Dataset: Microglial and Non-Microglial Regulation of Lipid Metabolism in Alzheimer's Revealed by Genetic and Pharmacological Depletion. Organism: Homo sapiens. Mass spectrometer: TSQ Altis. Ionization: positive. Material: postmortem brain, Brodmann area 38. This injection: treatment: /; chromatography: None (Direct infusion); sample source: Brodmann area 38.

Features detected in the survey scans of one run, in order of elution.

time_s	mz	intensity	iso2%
48	548.3	3.8e5	-
48	555.9	3.7e5	-
48	900.0	3.6e5	-
48	966.9	3.5e5	-
48	906.4	3.4e5	-
48	987.6	3.2e5	-
48	866.6	3.1e5	-
48	954.7	3.0e5	-
48	999.0	2.9e5	-
49	717.4	4.8e5	-
49	826.2	4.8e5	-
49	845.9	4.6e5	-
49	899.5	4.4e5	-
49	622.0	4.3e5	-
49	535.4	4.2e5	-
49	980.0	3.7e5	-
49	936.1	3.4e5	-
49	904.4	3.2e5	-
50	570.6	4.3e5	-
50	960.2	4.0e5	-
50	859.4	3.4e5	-
50	505.0	2.6e5	-
51	828.4	4.6e5	-
51	870.4	3.9e5	-
51	993.8	3.8e5	-
51	911.4	3.5e5	-
51	875.6	3.4e5	-
51	503.2	3.4e5	-
51	989.8	3.4e5	-
51	959.1	3.3e5	-
51	976.8	2.8e5	-
52	516.4	4.4e5	-
52	876.6	3.9e5	-
52	860.3	3.9e5	-
52	518.1	3.3e5	-
53	559.4	4.9e5	-
53	528.1	3.6e5	-
53	926.9	3.4e5	-
53	963.7	3.0e5	-
53	976.1	2.7e5	-
54	555.2	4.7e5	-
54	596.8	4.4e5	-
54	865.3	4.4e5	-
54	836.1	4.4e5	-
54	970.7	4.2e5	-
54	940.5	4.2e5	-
54	554.2	4.2e5	-
54	546.5	3.9e5	-
54	985.4	3.9e5	-
54	733.9	3.7e5	-
54	510.1	2.4e5	-
55	552.1	4.3e5	-
55	977.5	4.3e5	-
55	541.0	4.2e5	-
55	526.1	4.2e5	-
55	881.5	3.7e5	-
55	975.5	3.5e5	-
55	844.2	3.5e5	-
56	568.7	4.6e5	-
56	863.4	3.8e5	-
56	989.1	3.5e5	-
56	880.9	3.5e5	-
56	985.8	3.2e5	-
56	951.2	3.1e5	-
56	880.0	3.1e5	-
57	586.8	4.8e5	-
57	852.9	4.7e5	-
57	658.3	4.5e5	-
57	707.2	4.4e5	-
57	858.7	4.1e5	-
57	893.5	3.9e5	-
57	981.3	3.8e5	-
57	912.2	3.6e5	-
57	868.1	3.6e5	-
57	933.5	3.3e5	-
57	875.2	3.2e5	-
57	889.7	3.2e5	-
57	959.0	3.2e5	-
57	828.9	3.1e5	-
57	969.0	2.9e5	-
57	857.8	2.3e5	-
58	550.1	4.2e5	-
58	910.6	4.1e5	-
58	628.4	4.0e5	-
58	964.6	4.0e5	-
58	932.2	3.9e5	-
58	545.6	3.9e5	-
58	956.5	3.6e5	-
58	957.5	3.6e5	-
58	521.1	3.4e5	-
58	862.2	3.3e5	-
59	824.7	4.7e5	-
59	595.6	4.4e5	-
59	943.1	4.2e5	-
59	837.0	4.2e5	-
59	558.2	4.2e5	-
59	887.2	3.6e5	-
59	961.4	3.6e5	-
59	988.4	3.1e5	-
59	939.1	3.1e5	-
59	958.2	3.1e5	-
59	856.1	2.5e5	-
60	928.9	4.8e5	-
60	965.8	4.1e5	-
60	891.3	4.0e5	-
60	925.7	3.7e5	-
60	905.7	3.7e5	-
60	867.4	3.6e5	-
301	720.9	4.1e5	-
301	874.0	3.8e5	-
301	940.6	3.8e5	-
301	880.4	3.2e5	-
302	909.0	4.1e5	-
302	915.2	4.1e5	-
302	953.1	3.9e5	-
303	981.5	2.9e5	-
304	828.0	4.5e5	-
304	954.5	3.0e5	-
305	927.5	4.2e5	-
305	871.2	3.8e5	-
305	873.5	3.7e5	-
305	974.2	3.3e5	-
305	870.1	3.3e5	-
305	825.1	2.9e5	-
305	983.0	2.3e5	-
305	963.2	2.1e5	-
306	624.3	4.8e5	-
306	849.0	4.2e5	-
306	971.1	3.8e5	-
306	933.8	2.8e5	-
306	975.7	2.8e5	-
306	998.8	2.7e5	-
307	896.2	4.3e5	-
307	886.7	3.7e5	-
308	877.7	4.3e5	-
308	993.7	3.8e5	-
308	964.9	3.1e5	-
308	918.9	2.8e5	-
308	950.4	2.8e5	-
308	992.8	2.7e5	-
308	858.3	2.3e5	-
309	898.1	4.0e5	-
309	854.3	3.8e5	-
309	966.3	4.3e5	-
309	667.7	3.7e5	-
309	988.7	3.2e5	-
309	888.6	3.1e5	-
309	913.1	3.1e5	-
309	980.2	2.4e5	-
309	885.1	2.0e5	-
310	995.2	4.2e5	-
310	877.4	3.9e5	-
310	998.3	2.8e5	-
310	988.1	2.5e5	-
311	829.2	4.4e5	-
311	880.6	4.3e5	-
311	893.0	3.2e5	-
311	874.8	2.6e5	-
312	717.2	3.9e5	-
312	976.9	2.3e5	-
313	876.3	4.8e5	-
313	875.6	4.6e5	-
313	950.1	3.8e5	-
313	878.2	3.8e5	-
313	672.3	4.2e5	-
313	916.4	4.1e5	-
313	943.1	3.3e5	-
313	880.0	3.2e5	-
314	852.9	4.7e5	-
314	623.8	4.3e5	-
314	868.5	4.2e5	-
314	892.5	3.9e5	-
314	965.5	3.3e5	-
314	957.8	2.3e5	-
315	924.5	3.4e5	-
316	830.7	4.8e5	-
316	871.6	4.7e5	-
316	943.9	3.2e5	-
316	913.1	3.0e5	-
317	896.6	4.8e5	-
317	729.5	4.5e5	-
317	837.2	4.0e5	-
317	941.6	3.4e5	-
317	990.6	2.9e5	-
317	989.5	2.6e5	-
317	983.1	2.2e5	-
317	865.3	4.7e5	-
317	716.8	4.7e5	-
317	908.6	4.0e5	-
317	751.2	3.7e5	-
317	980.9	3.2e5	-
317	973.9	2.6e5	-
317	944.2	2.2e5	-
318	890.9	4.8e5	-
318	929.2	2.6e5	-
318	992.4	2.4e5	-
319	964.1	3.6e5	-
319	954.0	3.4e5	-
319	881.1	2.9e5	-
320	867.7	3.4e5	-
320	904.7	3.2e5	-
320	985.3	3.1e5	-
321	942.7	4.1e5	-
321	859.6	3.7e5	-
321	868.1	3.5e5	-
321	690.3	4.3e5	-
321	843.0	4.1e5	-
321	996.9	3.8e5	-
321	941.8	3.4e5	-
321	902.0	3.3e5	-
321	949.3	3.3e5	-
321	956.5	3.1e5	-
321	937.3	3.1e5	-
322	807.1	4.4e5	-
322	870.5	3.7e5	-
322	918.1	3.1e5	-
323	608.6	4.3e5	-
323	996.6	4.2e5	-
323	964.5	4.1e5	-
323	968.1	3.1e5	-
323	992.0	2.8e5	-
324	888.8	4.7e5	-
324	827.9	4.5e5	-
324	890.0	4.5e5	-
324	646.1	3.4e5	-
324	888.0	2.3e5	-
325	876.3	3.7e5	-
325	879.5	3.6e5	-
325	867.0	3.4e5	-
325	893.8	2.8e5	-
325	872.7	2.8e5	-
325	726.3	4.8e5	-
325	858.2	3.6e5	-
325	906.7	3.1e5	-
325	895.1	3.0e5	-
325	958.9	2.7e5	-
325	950.6	2.1e5	-
326	979.3	4.2e5	-
326	898.0	3.5e5	-
326	746.1	3.4e5	-
326	927.5	3.0e5	-
327	668.7	4.6e5	-
327	941.3	4.4e5	-
327	874.1	4.2e5	-
328	643.5	4.8e5	-
328	884.1	3.8e5	-
328	957.4	3.1e5	-
328	989.2	2.8e5	-
329	810.4	4.5e5	-
329	977.4	2.6e5	-
329	960.9	2.4e5	-
329	619.5	4.8e5	-
329	859.8	3.3e5	-
329	885.9	3.3e5	-
329	923.6	3.0e5	-
329	866.8	3.0e5	-
329	925.4	2.8e5	-
329	954.9	2.5e5	-
329	888.2	2.5e5	-
330	750.7	4.7e5	-
330	871.5	4.7e5	-
330	839.6	4.5e5	-
330	654.2	4.1e5	-
330	906.4	3.3e5	-
330	966.0	2.7e5	-
330	990.1	2.3e5	-
331	895.9	3.3e5	-
331	891.1	3.3e5	-
331	956.7	3.3e5	-
331	905.8	3.3e5	-
331	999.1	3.0e5	-
332	778.0	3.8e5	-
332	869.0	3.4e5	-
332	908.7	3.2e5	-
332	980.4	3.0e5	-
332	867.3	3.0e5	-
332	919.8	2.9e5	-
332	828.3	2.9e5	-
332	917.3	2.5e5	-
333	859.5	4.2e5	-
333	957.8	3.7e5	-
333	960.1	3.5e5	-
333	912.1	3.4e5	-
333	892.3	3.3e5	-
333	880.0	3.1e5	-
333	690.1	4.1e5	-
333	953.6	3.9e5	-
333	896.3	3.7e5	-
333	994.1	3.3e5	-
333	901.2	2.8e5	-
333	925.9	2.7e5	-
333	984.0	2.5e5	-
334	805.2	4.6e5	-
334	643.9	4.6e5	-
334	877.9	4.4e5	-
334	922.6	4.3e5	-
334	898.6	4.1e5	-
334	825.0	4.0e5	-
334	973.9	3.7e5	-
334	985.2	3.7e5	-
334	883.3	3.1e5	-
334	919.5	3.0e5	-
335	897.6	4.4e5	-
335	899.6	4.0e5	-
335	855.0	3.9e5	-
335	867.6	3.7e5	-
335	937.0	3.5e5	-
335	872.6	3.0e5	-
336	652.6	4.4e5	-
336	667.6	3.5e5	-
336	891.6	3.5e5	-
336	949.4	3.0e5	-
336	987.6	2.7e5	-
337	847.6	4.4e5	-
337	648.2	4.4e5	-
337	826.0	4.1e5	-
337	875.0	2.9e5	-
337	838.0	2.9e5	-
337	905.4	4.3e5	-
337	973.6	3.4e5	-
337	911.3	3.3e5	-
337	939.6	3.1e5	-
337	843.1	2.9e5	-
337	811.0	2.8e5	-
338	857.6	4.7e5	-
338	883.8	4.5e5	-
338	840.9	3.8e5	-
338	921.0	3.1e5	-
338	957.5	3.1e5	-
338	945.2	2.5e5	-
338	940.0	2.5e5	-
339	968.5	4.8e5	-
339	927.6	4.5e5	-
339	836.4	4.3e5	-
339	732.1	4.3e5	-
339	935.4	3.8e5	-
339	967.9	3.4e5	-
340	844.4	3.5e5	-
340	962.3	3.5e5	-
340	638.0	3.2e5	-
341	958.7	4.7e5	-
341	916.4	4.3e5	-
341	707.2	3.3e5	-
341	859.7	4.8e5	-
341	772.0	4.4e5	-
341	856.7	4.1e5	-
341	810.1	3.7e5	-
341	964.8	3.2e5	-
341	989.8	2.9e5	-
341	873.1	2.7e5	-
341	869.0	2.3e5	-
342	827.8	4.8e5	-
342	954.4	2.8e5	-
342	976.8	2.7e5	-
343	934.6	4.8e5	-
343	842.3	4.3e5	-
343	972.2	3.9e5	-
343	965.7	3.6e5	-
343	886.4	3.5e5	-
343	981.3	3.3e5	-
343	963.3	3.2e5	-
343	910.9	2.8e5	-
343	979.8	2.7e5	-
343	906.5	2.5e5	-
344	648.7	4.8e5	-
344	890.9	4.4e5	-
344	852.3	4.2e5	-
344	866.7	3.1e5	-
344	856.3	2.7e5	-
345	624.7	4.8e5	-
345	980.6	3.3e5	-
345	854.1	4.3e5	-
345	955.2	3.2e5	-
345	902.2	3.0e5	-
346	843.1	3.6e5	-
346	836.0	3.6e5	-
346	876.7	3.6e5	-
346	984.4	3.5e5	-
346	901.2	3.2e5	-
347	910.5	3.6e5	-
347	991.5	3.5e5	-
347	957.8	3.2e5	-
347	969.0	2.4e5	-
348	922.1	4.6e5	-
348	993.0	3.5e5	-
348	967.5	3.0e5	-
349	905.8	3.7e5	-
349	954.7	2.6e5	-
349	744.3	4.7e5	-
349	773.8	4.5e5	-
349	860.4	4.3e5	-
349	997.4	3.9e5	-
349	967.1	2.8e5	-
349	990.5	2.3e5	-
350	821.9	4.5e5	-
350	732.1	4.4e5	-
350	654.3	4.1e5	-
350	809.2	4.0e5	-
350	981.8	2.9e5	-
351	777.0	4.8e5	-
